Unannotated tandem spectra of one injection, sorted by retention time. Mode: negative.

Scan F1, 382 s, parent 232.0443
VS [>60%]: 168.0830 232.0439

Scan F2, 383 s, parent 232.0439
VS [>60%]: 168.0826 232.0437

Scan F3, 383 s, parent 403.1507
VS [>60%]: 126.9055 213.1197

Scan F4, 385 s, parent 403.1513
VS [>60%]: 324.9081 373.1030

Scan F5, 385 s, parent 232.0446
VS [>60%]: 232.0452
M [5-25%]: 156.0099 168.0822

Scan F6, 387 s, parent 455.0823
VS [>60%]: 152.0726 423.0567
S [25-60%]: 425.0490
M [5-25%]: 163.0261 311.1071 349.0185 393.1092 424.0527

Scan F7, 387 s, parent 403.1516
VS [>60%]: 126.9059 371.1214 373.1069

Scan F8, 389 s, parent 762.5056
VS [>60%]: 218.9305 220.9274 266.9698
S [25-60%]: 126.9053 268.9679 302.8709 426.8040
M [5-25%]: 236.8769 250.9366 304.8680 330.8654 362.9093 370.8131 410.7755

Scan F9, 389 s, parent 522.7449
VS [>60%]: 126.9053

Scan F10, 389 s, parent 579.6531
VS [>60%]: 126.9050

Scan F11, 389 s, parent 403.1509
VS [>60%]: 294.0217 371.1204

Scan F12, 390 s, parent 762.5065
VS [>60%]: 218.9298
S [25-60%]: 220.9283 266.9702 426.8055
M [5-25%]: 126.9048 238.7539 240.7529 268.9688 276.8721 318.8835 330.8680 332.8600 362.9124 370.8148

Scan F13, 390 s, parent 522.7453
VS [>60%]: 126.9055
S [25-60%]: 326.8119

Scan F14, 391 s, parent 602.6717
VS [>60%]: 126.9045
M [5-25%]: 118.9691 218.9287 220.9266 426.8088

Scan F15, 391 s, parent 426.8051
VS [>60%]: 126.9054

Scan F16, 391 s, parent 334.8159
VS [>60%]: 188.9414

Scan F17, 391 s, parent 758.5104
VS [>60%]: 218.9298 266.9719
S [25-60%]: 126.9048 220.9288 250.9395 330.8665 360.9105 424.8062
M [5-25%]: 238.9772 268.9696 302.8694 316.8896 362.9120 426.8051

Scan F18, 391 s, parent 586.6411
VS [>60%]: 126.9057
M [5-25%]: 400.0944

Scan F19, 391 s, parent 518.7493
VS [>60%]: 126.9054
M [5-25%]: 279.1643

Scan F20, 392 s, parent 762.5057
VS [>60%]: 218.9304 220.9292
S [25-60%]: 126.9044 266.9715 426.8043
M [5-25%]: 238.7551 242.7508 276.8718 332.8658 334.8170 360.9107 362.9139 424.8101 522.7446

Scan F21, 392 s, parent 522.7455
VS [>60%]: 126.9046
S [25-60%]: 357.1103

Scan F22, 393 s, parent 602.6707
VS [>60%]: 126.9052

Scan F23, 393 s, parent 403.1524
VS [>60%]: 122.0229

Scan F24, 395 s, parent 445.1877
VS [>60%]: 126.9043

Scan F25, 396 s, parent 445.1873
VS [>60%]: 126.9058
S [25-60%]: 329.2867

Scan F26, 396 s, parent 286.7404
VS [>60%]: 177.0280 225.0764

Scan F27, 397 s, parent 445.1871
VS [>60%]: 126.9043

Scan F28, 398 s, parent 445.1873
VS [>60%]: 126.9021 136.8765

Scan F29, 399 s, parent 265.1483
VS [>60%]: 265.1481

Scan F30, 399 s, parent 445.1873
VS [>60%]: 126.9070
S [25-60%]: 126.9010

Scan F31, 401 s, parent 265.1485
VS [>60%]: 265.1487
S [25-60%]: 150.1297 164.0853

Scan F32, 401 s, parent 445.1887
VS [>60%]: 126.9041

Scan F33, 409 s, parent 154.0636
VS [>60%]: 139.0414

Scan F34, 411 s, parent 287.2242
VS [>60%]: 287.2207
S [25-60%]: 183.1750 211.2042 241.2163
M [5-25%]: 235.1151

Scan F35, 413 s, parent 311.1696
VS [>60%]: 311.1709
S [25-60%]: 183.0127
M [5-25%]: 269.1935

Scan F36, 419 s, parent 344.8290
VS [>60%]: 126.9048
M [5-25%]: 274.0558 283.1071

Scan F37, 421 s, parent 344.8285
VS [>60%]: 126.9053
S [25-60%]: 344.8280

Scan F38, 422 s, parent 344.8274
VS [>60%]: 126.9053
S [25-60%]: 344.8281

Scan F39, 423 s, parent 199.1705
VS [>60%]: 199.1707

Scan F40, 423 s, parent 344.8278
VS [>60%]: 126.9044
S [25-60%]: 344.8295

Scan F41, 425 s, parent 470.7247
VS [>60%]: 126.9052 470.7226

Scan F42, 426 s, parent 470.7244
VS [>60%]: 126.9041 470.7237

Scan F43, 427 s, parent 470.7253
VS [>60%]: 126.9054 470.7242
M [5-25%]: 434.6194

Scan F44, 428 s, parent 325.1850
VS [>60%]: 325.1841
M [5-25%]: 289.2541

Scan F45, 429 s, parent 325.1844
VS [>60%]: 325.1849
M [5-25%]: 114.9998

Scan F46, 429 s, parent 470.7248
VS [>60%]: 126.9057 470.7271

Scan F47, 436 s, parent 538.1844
VS [>60%]: 506.1556
S [25-60%]: 126.9047 507.1606
M [5-25%]: 293.9783

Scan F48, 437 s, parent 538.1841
VS [>60%]: 506.1587
S [25-60%]: 126.9050 507.1636

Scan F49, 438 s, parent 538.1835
VS [>60%]: 506.1579
S [25-60%]: 126.9043
M [5-25%]: 356.1044 507.1734

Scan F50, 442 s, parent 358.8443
VS [>60%]: 126.9060
S [25-60%]: 358.8436

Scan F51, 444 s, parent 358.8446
VS [>60%]: 126.9054
S [25-60%]: 358.8455
M [5-25%]: 295.9087

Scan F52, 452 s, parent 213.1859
VS [>60%]: 213.1879

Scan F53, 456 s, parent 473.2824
VS [>60%]: 473.2809
S [25-60%]: 126.9066
M [5-25%]: 117.0908 299.1620

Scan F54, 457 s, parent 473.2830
VS [>60%]: 473.2839
M [5-25%]: 126.9054

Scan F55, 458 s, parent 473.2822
VS [>60%]: 473.2823
M [5-25%]: 126.9055 427.2664 471.7604

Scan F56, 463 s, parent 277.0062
VS [>60%]: 126.9060 277.0072

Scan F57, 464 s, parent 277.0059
VS [>60%]: 277.0034
S [25-60%]: 126.9039

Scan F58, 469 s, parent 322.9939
VS [>60%]: 126.9050
M [5-25%]: 322.9928

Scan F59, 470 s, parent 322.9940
VS [>60%]: 126.9046
M [5-25%]: 322.9968

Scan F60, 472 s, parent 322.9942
VS [>60%]: 126.9050
M [5-25%]: 322.9940

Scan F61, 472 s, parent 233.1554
VS [>60%]: 233.1533
M [5-25%]: 133.5660

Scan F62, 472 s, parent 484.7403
VS [>60%]: 126.9043
S [25-60%]: 484.7432
M [5-25%]: 417.9369

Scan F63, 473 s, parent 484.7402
VS [>60%]: 126.9051
M [5-25%]: 389.2357 484.7376

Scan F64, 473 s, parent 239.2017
VS [>60%]: 239.2006
S [25-60%]: 221.0656

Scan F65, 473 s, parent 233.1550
VS [>60%]: 233.1547

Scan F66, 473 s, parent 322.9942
VS [>60%]: 126.9046
M [5-25%]: 322.9953

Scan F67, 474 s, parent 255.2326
VS [>60%]: 255.2341

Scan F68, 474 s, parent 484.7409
VS [>60%]: 126.9050 484.7415

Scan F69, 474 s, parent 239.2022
VS [>60%]: 221.0697

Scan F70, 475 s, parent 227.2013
VS [>60%]: 227.2044

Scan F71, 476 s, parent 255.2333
VS [>60%]: 255.2338

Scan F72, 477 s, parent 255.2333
VS [>60%]: 255.2327
M [5-25%]: 194.7732 221.0697

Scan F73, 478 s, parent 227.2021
VS [>60%]: 227.2022

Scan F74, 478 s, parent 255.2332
VS [>60%]: 255.2337

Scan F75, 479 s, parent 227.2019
VS [>60%]: 227.2020

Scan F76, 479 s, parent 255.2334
VS [>60%]: 255.2337

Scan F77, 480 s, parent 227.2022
VS [>60%]: 227.2022

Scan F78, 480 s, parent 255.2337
VS [>60%]: 255.2333

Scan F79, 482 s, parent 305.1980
VS [>60%]: 219.0877
S [25-60%]: 289.1627 289.1704 305.1994
M [5-25%]: 220.0819

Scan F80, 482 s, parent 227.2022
VS [>60%]: 227.2023

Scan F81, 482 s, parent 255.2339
VS [>60%]: 255.2335

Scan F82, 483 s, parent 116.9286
VS [>60%]: 100.9256

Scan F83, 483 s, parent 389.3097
VS [>60%]: 345.2044

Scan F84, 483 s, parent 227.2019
VS [>60%]: 227.2020
M [5-25%]: 126.9051

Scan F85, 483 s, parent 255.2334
VS [>60%]: 255.2332

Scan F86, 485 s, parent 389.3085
VS [>60%]: 329.2869

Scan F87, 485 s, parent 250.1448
VS [>60%]: 250.1445
W [<5%]: 223.3003

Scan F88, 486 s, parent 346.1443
VS [>60%]: 346.1454

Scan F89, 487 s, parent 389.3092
VS [>60%]: 287.0686

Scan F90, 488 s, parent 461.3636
VS [>60%]: 461.3627

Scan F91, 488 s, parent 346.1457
VS [>60%]: 346.1467
M [5-25%]: 302.0532

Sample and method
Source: Asparagopsis taxiformis
Acquired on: Bruker timsTOF
Study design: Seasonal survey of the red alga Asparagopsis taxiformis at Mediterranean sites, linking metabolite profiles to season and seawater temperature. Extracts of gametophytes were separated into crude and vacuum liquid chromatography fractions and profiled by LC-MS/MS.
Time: Summer
Material: gametophyte thalli
Sampling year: 2022
Dataset: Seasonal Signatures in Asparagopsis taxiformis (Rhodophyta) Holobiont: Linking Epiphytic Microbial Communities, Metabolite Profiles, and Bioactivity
